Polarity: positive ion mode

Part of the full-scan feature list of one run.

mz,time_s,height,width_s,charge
514.530,976,1.9e1,4,-
667.716,976,1.6e1,4,-
509.486,976,1.4e1,10,-
646.625,977,4.8e1,4,-
670.637,977,2.8e1,6,-
686.652,977,2.7e1,7,-
575.532,977,2.4e1,7,-
498.496,977,2.3e1,5,-
336.331,977,1.3e1,4,-
609.611,977,3.3e1,12,-
704.714,977,3.2e1,4,-
692.709,977,3.1e1,5,-
603.570,977,3.0e1,4,-
506.480,977,1.9e1,5,-
532.492,977,1.9e1,3,-
639.682,977,1.9e1,6,-
696.643,977,1.7e1,4,-
145.957,977,1.5e1,11,-
497.486,977,1.3e1,6,-
567.577,978,3.2e1,3,-
229.145,978,3.0e1,12,-
689.693,978,2.1e1,12,-
136.024,978,1.7e1,5,-
557.596,978,1.6e1,5,-
527.531,978,1.6e1,9,-
173.079,978,1.4e1,6,-
534.501,978,3.4e1,5,-
537.520,978,3.2e1,13,-
672.643,978,2.8e1,4,-
597.624,978,2.7e1,6,-
702.703,978,2.7e1,11,-
556.582,978,2.6e1,10,-
643.590,978,1.8e1,4,-
186.986,978,1.5e1,5,-
744.745,978,1.5e1,6,-
385.291,978,1.1e1,4,-
588.550,979,4.2e1,4,-
510.501,979,3.0e1,7,-
553.542,979,2.8e1,3,-
547.510,979,1.7e1,6,-
399.309,979,1.2e1,4,-
519.461,979,1.2e1,5,-
559.369,979,1.2e1,4,-
201.111,979,1.1e1,4,-
548.519,979,4.4e1,5,1
561.525,979,2.5e1,4,-
496.489,979,2.4e1,4,-
718.729,979,2.1e1,3,-
679.703,979,2.0e1,5,-
406.325,979,1.5e1,6,-
660.646,980,5.2e1,6,-
674.657,980,4.1e1,17,-
226.953,980,3.4e1,6,-
680.698,980,3.2e1,3,-
510.494,980,2.8e1,5,-
528.550,980,1.7e1,5,-
504.446,980,1.1e1,6,-
493.446,980,1.0e1,5,-
686.659,980,2.8e1,7,-
614.577,980,2.4e1,3,-
182.968,980,2.3e1,8,-
598.640,980,2.1e1,6,-
558.506,980,1.7e1,5,-
433.228,980,1.5e1,3,-
110.017,980,1.1e1,4,-
259.157,980,1.0e1,5,-
616.583,981,5.1e1,47,-
591.575,981,3.5e1,5,-
542.569,981,2.7e1,9,-
546.499,981,2.7e1,7,-
651.672,981,2.4e1,7,-
442.302,981,1.4e1,3,-
649.651,981,3.2e1,9,-
675.657,981,2.5e1,6,-
542.556,981,2.2e1,4,-
304.976,981,1.7e1,10,-
559.399,981,1.4e1,3,-
638.662,982,4.4e1,19,1
548.528,982,3.8e1,4,-
512.518,982,3.6e1,13,-
560.519,982,3.0e1,9,-
615.562,982,2.4e1,7,-
573.396,982,1.3e1,7,-
715.194,982,1.1e1,5,-
662.657,982,4.7e1,18,-
664.674,982,4.3e1,4,-
441.312,982,4.1e1,9,-
581.589,982,3.9e1,8,-
672.643,982,3.5e1,5,-
184.988,982,3.2e1,9,-
520.485,982,3.1e1,5,-
637.654,982,2.9e1,6,-
569.581,982,2.7e1,9,-
427.304,982,2.3e1,4,-
667.696,982,1.8e1,5,-
637.524,982,1.1e1,5,-
663.673,983,2.8e1,4,-
665.688,983,1.9e1,10,-
691.711,983,1.5e1,4,-
624.640,983,4.7e1,11,-
607.604,983,3.6e1,12,-
640.588,983,3.0e1,3,-
600.555,983,2.7e1,2,-
480.446,983,1.6e1,7,-
593.581,984,4.6e1,28,-
658.630,984,3.4e1,10,-
613.195,984,2.8e1,8,-
638.220,984,2.8e1,7,-
651.657,984,2.5e1,9,-
661.648,984,2.3e1,5,-
612.649,984,2.1e1,5,-
927.238,984,1.4e1,6,-
732.753,984,1.2e1,6,-
644.621,984,4.5e1,12,-
624.205,984,3.8e1,8,-
605.594,984,3.5e1,5,-
686.668,984,2.8e1,9,-
496.489,984,2.2e1,3,-
616.140,984,2.0e1,5,-
484.489,984,1.7e1,7,-
457.317,984,1.4e1,5,-
657.605,984,1.2e1,4,-
105.956,984,1.1e1,7,-
185.116,984,1.0e1,5,-
550.531,985,4.7e1,13,-
648.637,985,4.6e1,5,-
644.612,985,4.3e1,6,-
635.638,985,4.2e1,6,-
562.529,985,4.1e1,5,-
146.983,985,3.9e1,26,-
522.506,985,3.5e1,11,1
583.599,985,3.1e1,10,-
609.627,985,2.6e1,7,-
532.489,985,2.2e1,7,-
718.716,985,2.0e1,10,-
714.693,985,1.9e1,4,-
149.026,985,1.7e1,3,-
595.604,985,3.7e1,11,-
273.172,985,3.4e1,5,-
690.698,985,3.3e1,8,-
563.533,985,3.0e1,12,-
498.509,985,2.9e1,4,-
613.181,985,2.5e1,8,-
182.192,985,2.5e1,4,-
559.505,985,2.0e1,3,-
610.629,986,5.1e1,4,-
574.530,986,3.5e1,12,-
617.592,986,3.3e1,5,-
575.538,986,2.4e1,5,-
518.471,986,1.6e1,11,-
626.216,986,1.5e1,6,-
548.514,986,4.5e1,5,-
170.095,986,1.5e1,8,-
531.457,986,1.5e1,5,-
793.566,986,1.3e1,4,-
715.210,986,1.3e1,4,-
102.076,986,1.1e1,6,-
562.540,987,4.9e1,7,-
602.567,987,4.2e1,11,-
652.662,987,3.7e1,5,-
534.500,987,3.3e1,5,-
614.559,987,2.6e1,7,-
586.523,987,2.5e1,5,-
619.447,987,1.9e1,4,-
338.347,987,1.9e1,7,-
654.697,987,1.8e1,3,-
399.306,987,1.7e1,3,-
570.478,987,1.6e1,5,-
355.286,987,1.4e1,4,-
513.536,987,1.2e1,4,-
601.541,987,2.6e1,8,-
575.526,987,2.5e1,3,-
629.587,987,2.4e1,3,-
716.705,987,2.4e1,11,-
573.521,987,2.1e1,5,-
683.650,987,1.2e1,3,-
602.561,988,4.1e1,9,-
553.554,988,3.2e1,8,-
129.989,988,3.0e1,19,-
143.963,988,2.2e1,3,-
186.153,988,1.9e1,15,-
525.533,988,1.6e1,4,-
223.992,988,1.3e1,6,-
441.307,988,3.6e1,3,-
628.577,988,3.4e1,6,-
704.701,988,2.8e1,8,-
714.702,988,2.2e1,5,-
653.686,988,2.0e1,7,-
720.717,988,1.6e1,3,-
610.615,989,3.6e1,3,-
413.274,989,3.4e1,3,-
273.168,989,3.3e1,3,-
520.489,989,2.8e1,8,-
603.556,989,2.7e1,7,-
680.708,989,2.4e1,4,-
511.508,989,1.7e1,4,-
385.297,989,1.4e1,8,-
362.934,989,1.3e1,5,-
538.532,989,4.9e1,8,-
660.638,989,4.2e1,5,-
